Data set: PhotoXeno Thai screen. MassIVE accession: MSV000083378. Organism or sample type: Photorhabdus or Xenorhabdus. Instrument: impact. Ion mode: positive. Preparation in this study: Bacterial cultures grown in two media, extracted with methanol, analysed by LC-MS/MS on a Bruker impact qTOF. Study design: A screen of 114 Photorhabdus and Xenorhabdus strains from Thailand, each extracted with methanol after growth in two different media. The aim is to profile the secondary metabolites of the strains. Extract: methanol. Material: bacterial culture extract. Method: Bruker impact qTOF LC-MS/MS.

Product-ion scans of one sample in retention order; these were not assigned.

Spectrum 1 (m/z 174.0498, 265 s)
130.0644,100
132.0435,71
128.0489,59
118.0644,56
104.0483,29
103.0534,24
117.0561,23
146.0596,21
131.0618,11
112.0752,10
129.0472,9
105.0443,7
119.0670,7
101.0375,6

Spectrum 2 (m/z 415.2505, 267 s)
120.0800,100
133.0848,69
166.0861,57
162.0921,25
170.1173,18
177.1117,18
142.1217,13
208.0966,12
149.0227,11
121.0822,10
114.0900,8
211.1451,7
113.0717,6
163.0929,6

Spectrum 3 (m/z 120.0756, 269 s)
103.0531,100
104.0552,32
105.0453,21
95.0464,19
95.0576,18
109.9381,11
118.0604,10

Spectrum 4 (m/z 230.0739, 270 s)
97.9902,100
120.0790,74
138.0909,68
108.0441,54
183.0947,51
103.0531,47
109.0750,46
110.9963,43
144.0790,40
181.0983,39
95.0840,39
202.0755,37
106.0637,36
132.1022,36

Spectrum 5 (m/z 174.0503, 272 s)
132.0430,100
128.0491,90
118.0636,56
146.0601,46
104.0490,38
117.0574,33
130.0642,22
103.0522,21
133.0469,16
105.0434,13
115.0539,11
129.0475,10
132.0945,8
126.0895,8

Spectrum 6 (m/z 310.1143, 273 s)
230.0782,100
165.0660,90
216.1500,50
144.0432,48
119.0476,46
114.0901,39
120.0797,37
146.0592,36
231.0827,32
136.0762,29
134.9540,28
136.9744,25
104.0510,25
221.1073,24

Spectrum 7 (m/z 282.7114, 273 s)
128.1061,100
100.1107,94
120.0798,58
156.1011,52
114.0902,50
142.0856,43
221.0918,40
112.0858,35
227.1750,35
166.0861,29
220.0882,26
225.1708,24
162.0912,19
213.1594,12

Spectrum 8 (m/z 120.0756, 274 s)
103.0534,100
105.0422,34
104.0561,33
102.0455,9
118.0646,8
95.0476,6
106.0561,6
103.0093,3

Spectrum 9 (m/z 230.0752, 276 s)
104.0521,100
120.0794,73
97.9899,60
135.0905,49
118.0636,47
133.0883,42
168.0801,40
181.0975,37
155.0603,35
108.0797,33
122.0595,32
125.0699,30
117.0569,29
121.0809,29

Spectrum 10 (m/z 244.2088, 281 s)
120.0797,100
130.0662,64
115.0541,60
105.0694,47
198.0549,46
166.9941,31
138.0891,29
199.0366,29
98.0593,27
118.9242,26
123.0048,26
103.0521,24
129.0591,23
144.0439,23

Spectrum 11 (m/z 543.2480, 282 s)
133.0857,100
155.0698,37
177.1118,36
305.1601,35
99.0428,22
111.0441,16
499.2767,15
173.0806,15
261.1343,15
217.1075,15
199.0967,13
125.0592,12
349.1852,11
195.1229,11

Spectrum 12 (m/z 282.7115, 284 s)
114.0903,100
142.0855,71
213.1598,33
112.0858,29
220.0881,27
128.1062,24
156.1015,21
100.1108,21
239.1865,15
221.0918,10
185.1651,9
192.0930,9
95.0591,7
115.0937,6
